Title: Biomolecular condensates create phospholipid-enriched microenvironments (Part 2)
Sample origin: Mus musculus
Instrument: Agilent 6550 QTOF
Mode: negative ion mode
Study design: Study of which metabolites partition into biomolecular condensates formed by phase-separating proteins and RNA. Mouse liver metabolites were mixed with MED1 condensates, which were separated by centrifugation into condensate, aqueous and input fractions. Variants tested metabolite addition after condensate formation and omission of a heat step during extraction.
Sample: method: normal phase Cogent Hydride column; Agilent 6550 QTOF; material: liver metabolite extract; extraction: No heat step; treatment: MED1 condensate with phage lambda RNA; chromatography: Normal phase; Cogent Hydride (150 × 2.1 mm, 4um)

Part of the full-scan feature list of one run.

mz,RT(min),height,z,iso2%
535.123,1.70,4.8e4,-,-
645.329,1.70,3.9e4,-,-
218.942,1.70,2.6e4,-,-
220.939,1.70,1.8e4,-,-
588.216,1.71,3.0e4,-,-
200.021,1.71,1.9e4,-,-
810.528,1.71,1.8e4,-,-
469.135,1.73,4.6e4,-,-
92.996,1.73,3.9e4,-,-
335.002,1.73,3.6e4,-,-
320.986,1.73,3.4e4,-,-
234.065,1.73,3.2e4,-,-
235.001,1.73,3.0e4,-,-
352.997,1.73,2.8e4,-,-
427.026,1.73,2.7e4,-,-
367.005,1.73,2.4e4,-,-
218.078,1.75,4.1e4,-,-
385.002,1.75,2.5e4,-,-
317.013,1.75,2.5e4,-,-
777.359,1.75,2.4e4,-,-
458.108,1.75,1.7e4,-,-
351.005,1.75,1.2e4,-,-
210.985,1.76,4.9e4,-,-
281.249,1.76,4.4e4,-,-
1037.595,1.76,3.0e4,1,-
279.233,1.76,2.5e4,-,-
157.863,1.76,2.4e4,-,-
154.869,1.76,2.3e4,-,-
388.066,1.76,1.8e4,-,-
41.002,1.76,1.7e4,-,-
1036.608,1.76,1.5e4,-,-
1010.590,1.76,1.4e4,-,-
623.016,1.76,1.3e4,-,-
639.021,1.76,1.3e4,-,-
685.020,1.76,1.3e4,-,-
665.022,1.76,1.2e4,-,-
769.025,1.76,1.2e4,-,-
721.024,1.76,1.2e4,-,-
771.026,1.76,1.1e4,-,-
735.021,1.76,1.1e4,-,-
813.026,1.76,1.1e4,-,-
747.025,1.76,1.1e4,-,-
209.994,1.76,1.0e4,-,-
83.014,1.78,2.5e4,-,-
417.009,1.78,2.4e4,-,-
444.093,1.78,1.8e4,-,-
775.023,1.78,1.3e4,-,-
725.022,1.78,1.3e4,-,-
603.017,1.78,1.3e4,-,-
719.022,1.78,1.3e4,-,-
679.021,1.78,1.2e4,-,-
731.024,1.78,1.2e4,-,-
119.035,1.78,1.2e4,-,-
717.022,1.78,1.2e4,-,-
741.026,1.78,1.2e4,-,-
667.021,1.78,1.2e4,-,-
757.027,1.78,1.2e4,-,-
765.026,1.78,1.1e4,-,-
807.026,1.78,1.1e4,-,-
183.006,1.78,1.1e4,-,-
791.027,1.78,1.1e4,-,-
538.018,1.78,1.0e4,-,-
455.109,1.79,3.8e4,-,-
1011.579,1.79,2.9e4,1,-
657.023,1.79,1.4e4,-,-
439.007,1.79,1.3e4,-,-
715.026,1.79,1.3e4,-,-
749.024,1.79,1.3e4,-,-
739.025,1.79,1.2e4,-,-
300.011,1.79,1.0e4,-,-
804.359,1.81,1.4e4,-,-
790.379,1.81,1.3e4,-,-
775.242,1.81,1.3e4,-,-
707.024,1.81,1.2e4,-,-
383.009,1.81,1.1e4,-,-
556.018,1.81,1.1e4,-,-
196.986,1.83,1.5e4,-,-
751.024,1.83,1.3e4,-,-
701.022,1.83,1.2e4,-,-
585.011,1.83,1.2e4,-,-
827.213,1.83,1.1e4,-,-
595.018,1.84,1.4e4,-,-
575.017,1.84,1.4e4,-,-
597.017,1.84,1.3e4,-,-
745.026,1.84,1.2e4,-,-
761.025,1.84,1.2e4,-,-
506.016,1.84,1.1e4,-,-
456.015,1.84,1.1e4,-,-
793.025,1.84,1.1e4,-,-
606.021,1.84,1.1e4,-,-
811.024,1.84,1.0e4,-,-
809.030,1.84,1.0e4,-,-
267.011,1.86,3.2e4,-,-
674.038,1.86,2.3e4,-,-
126.905,1.86,1.9e4,-,-
236.003,1.86,1.5e4,-,-
182.989,1.86,1.4e4,-,-
637.091,1.86,1.4e4,-,-
590.149,1.86,1.4e4,-,-
611.018,1.86,1.4e4,-,-
